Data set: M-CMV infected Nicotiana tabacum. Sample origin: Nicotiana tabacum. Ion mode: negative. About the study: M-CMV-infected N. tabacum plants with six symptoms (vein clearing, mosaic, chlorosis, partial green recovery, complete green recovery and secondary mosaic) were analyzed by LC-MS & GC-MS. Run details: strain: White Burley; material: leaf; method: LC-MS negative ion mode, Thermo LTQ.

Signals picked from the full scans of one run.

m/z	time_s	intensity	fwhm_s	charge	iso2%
228.2	219	5.2e3	2	-	-
601.0	219	3.3e3	2	1	-
458.1	219	2.4e3	2	-	-
541.3	219	1.6e3	3	-	-
204.1	219	1.0e3	3	-	-
314.3	219	9.4e2	3	-	-
647.1	219	7.7e2	4	-	-
514.4	219	7.5e2	8	-	-
495.1	219	7.4e2	4	-	-
215.2	220	4.0e3	2	-	-
859.4	220	1.4e3	4	-	-
379.2	220	1.0e3	5	-	-
261.1	220	9.1e2	3	-	-
514.6	220	8.6e2	4	-	-
644.9	220	7.5e2	5	-	-
843.2	220	5.6e3	3	1	25
461.4	220	2.9e3	2	-	-
895.4	220	1.9e3	3	1	-
444.5	220	1.4e3	1	-	-
468.4	220	1.3e3	2	-	-
391.4	220	1.3e3	2	-	-
585.3	220	1.1e3	8	-	-
471.3	220	1.0e3	7	-	-
407.3	220	8.8e2	6	-	-
785.4	220	7.7e2	7	-	-
686.3	220	7.7e2	7	-	-
700.5	220	7.6e2	6	-	-
858.4	220	7.5e2	6	-	-
948.4	220	7.4e2	4	-	-
415.3	221	2.1e3	5	-	-
499.1	221	1.7e3	2	1	-
925.4	221	1.2e3	2	-	-
416.4	221	9.5e2	4	-	-
316.3	221	7.9e2	16	-	-
291.1	221	7.8e2	5	-	-
111.1	221	2.3e3	5	-	-
517.3	221	1.5e3	3	-	-
842.8	221	1.3e3	4	-	-
289.1	221	1.3e3	3	-	-
688.3	221	1.2e3	2	1	-
698.4	222	4.4e3	3	1	-
603.0	222	4.3e3	3	-	-
851.3	222	1.6e3	8	-	-
602.4	222	1.5e3	4	-	-
720.5	222	1.3e3	4	-	-
398.5	222	1.1e3	4	-	-
806.4	222	1.0e3	2	-	-
446.4	222	9.2e2	4	-	-
742.5	222	8.9e2	4	-	-
897.1	222	8.6e2	5	-	-
559.5	222	8.4e2	6	-	-
221.0	222	4.8e3	2	-	-
837.5	222	2.7e3	3	1	-
420.4	222	1.8e3	3	-	-
399.3	222	1.4e3	3	-	-
388.3	222	9.5e2	11	-	-
518.9	222	8.9e2	3	-	-
669.4	222	8.5e2	8	-	-
350.4	222	7.3e2	4	-	-
541.9	223	2.6e3	4	-	-
178.2	223	2.0e3	12	-	-
564.9	223	1.6e3	6	-	-
160.1	223	1.1e3	5	-	-
264.7	223	9.8e2	3	-	-
634.5	223	9.6e2	4	-	-
657.4	223	8.9e2	4	1	-
427.2	223	7.3e2	7	-	-
449.2	223	3.9e3	3	-	-
488.4	223	2.6e3	2	1	-
426.3	223	1.5e3	9	-	-
594.7	223	1.2e3	10	-	-
510.5	223	1.1e3	3	-	-
507.3	223	1.1e3	5	-	-
96.0	223	1.1e3	3	-	-
541.0	223	8.1e2	6	-	-
884.4	224	4.5e3	2	1	29
425.3	224	1.4e3	3	-	-
716.5	224	1.3e3	2	-	-
267.0	224	1.8e3	14	-	-
533.3	224	1.7e3	2	-	-
716.2	224	1.3e3	4	-	-
435.3	224	1.1e3	2	-	-
714.3	225	2.9e3	4	-	-
204.5	225	1.0e3	4	-	-
883.4	225	1.0e3	5	-	-
401.2	225	8.6e2	3	-	-
492.5	225	7.3e2	6	-	-
339.2	225	3.0e3	2	1	-
678.6	225	2.4e3	4	1	-
405.3	225	2.0e3	3	1	-
296.6	225	1.0e3	6	-	-
386.7	225	8.6e2	7	-	-
525.3	225	8.5e2	4	-	-
429.3	226	4.2e3	2	1	-
275.1	226	9.1e2	5	-	-
516.5	226	3.8e3	3	-	-
253.2	226	3.1e3	3	-	-
595.2	226	3.0e3	3	1	-
236.4	226	1.4e3	2	-	-
563.2	226	1.2e3	7	-	-
273.1	226	1.0e3	3	-	-
578.4	226	9.5e2	2	1	-
298.3	226	8.5e2	9	-	-
372.3	226	7.8e2	11	-	-
477.3	226	7.3e2	10	-	-
938.2	227	5.7e3	2	-	-
517.3	227	5.1e3	2	1	-
819.4	227	4.6e3	3	-	-
321.2	227	3.3e3	2	1	-
350.9	227	1.1e3	4	-	-
434.6	227	1.0e3	4	-	-
940.4	227	8.7e2	3	-	-
826.5	227	7.7e2	6	-	-
312.5	227	7.2e2	6	-	-
337.2	227	7.2e2	10	-	-
387.3	227	2.4e3	2	1	-
195.1	227	1.2e3	3	-	-
419.4	227	7.5e2	5	-	-
852.4	228	3.4e3	2	1	-
535.4	228	1.5e3	3	-	-
461.4	228	1.0e3	2	-	-
576.4	228	1.0e3	5	-	-
801.3	228	9.8e2	4	-	-
498.9	228	9.7e2	2	-	-
593.2	228	9.5e2	5	-	-
293.2	228	9.1e2	5	-	-
437.3	228	8.8e2	5	-	-
676.6	228	8.4e2	4	-	-
289.2	228	4.3e3	2	1	-
983.1	228	3.0e3	2	1	-
444.4	228	1.4e3	3	-	-
696.4	228	9.7e2	2	-	-
514.5	228	7.6e2	3	-	-
697.6	228	7.2e2	14	-	-
821.3	229	4.1e3	2	1	-
453.3	229	3.5e3	2	1	-
313.2	229	1.9e3	2	-	-
413.2	229	1.6e3	3	-	-
775.5	229	1.6e3	2	1	-
487.3	229	1.5e3	2	-	-
503.1	229	1.4e3	5	-	-
353.1	229	9.2e2	2	-	-
699.4	229	7.9e2	3	-	-
307.2	229	2.6e3	7	-	-
162.1	229	2.3e3	31	-	-
841.6	229	8.3e2	2	-	-
456.4	229	7.5e2	4	-	-
475.3	230	1.5e3	5	-	-
411.2	230	1.2e3	3	-	-
825.3	230	8.5e2	3	-	-
401.5	230	5.4e3	3	1	-
857.3	230	3.2e3	3	1	-
371.2	230	2.9e3	4	-	-
561.4	230	2.2e3	2	1	-
329.3	230	2.2e3	2	1	-
685.5	230	2.1e3	3	1	-
856.5	230	1.0e3	2	-	-
319.5	230	9.8e2	12	-	-
677.2	230	9.0e2	8	-	-
373.4	230	9.0e2	6	-	-
874.4	230	7.9e2	4	-	-
339.3	231	3.7e3	2	1	-
111.1	231	1.7e3	5	-	-
328.8	231	9.2e2	8	-	-
96.2	231	1.7e3	5	-	-
424.3	231	1.5e3	2	-	-
209.1	231	1.1e3	3	-	-
489.8	231	1.0e3	5	-	-
235.1	231	9.4e2	7	-	-
497.0	231	8.7e2	2	-	-
511.3	231	8.5e2	10	-	-
476.4	231	8.5e2	13	-	-
263.1	231	7.2e2	11	-	-
412.8	232	5.9e3	2	-	-
368.7	232	5.2e3	4	-	-
739.2	232	4.4e3	3	1	24
391.3	232	3.9e3	2	1	-
357.1	232	3.0e3	2	1	-
405.1	232	2.3e3	2	-	-
793.4	232	2.3e3	2	1	17
432.2	232	2.1e3	2	-	-
467.3	232	2.0e3	10	-	-
515.1	232	2.0e3	4	1	-
527.4	232	1.8e3	2	1	-
407.3	232	1.6e3	2	1	-
452.6	232	1.5e3	2	-	-
636.6	232	1.1e3	4	-	-
431.4	232	1.0e3	2	-	-
434.3	232	1.0e3	2	-	-
701.6	232	9.0e2	4	-	-
595.5	232	9.0e2	7	1	-
389.5	232	8.4e2	5	-	-
453.2	232	5.2e3	2	1	-
515.4	232	1.8e3	2	1	-
743.6	232	1.2e3	3	1	-
832.6	232	7.2e2	4	1	-
551.4	232	7.2e2	7	-	-
301.2	233	3.0e3	2	-	-
285.3	233	2.2e3	2	1	-
343.3	233	1.7e3	2	1	-
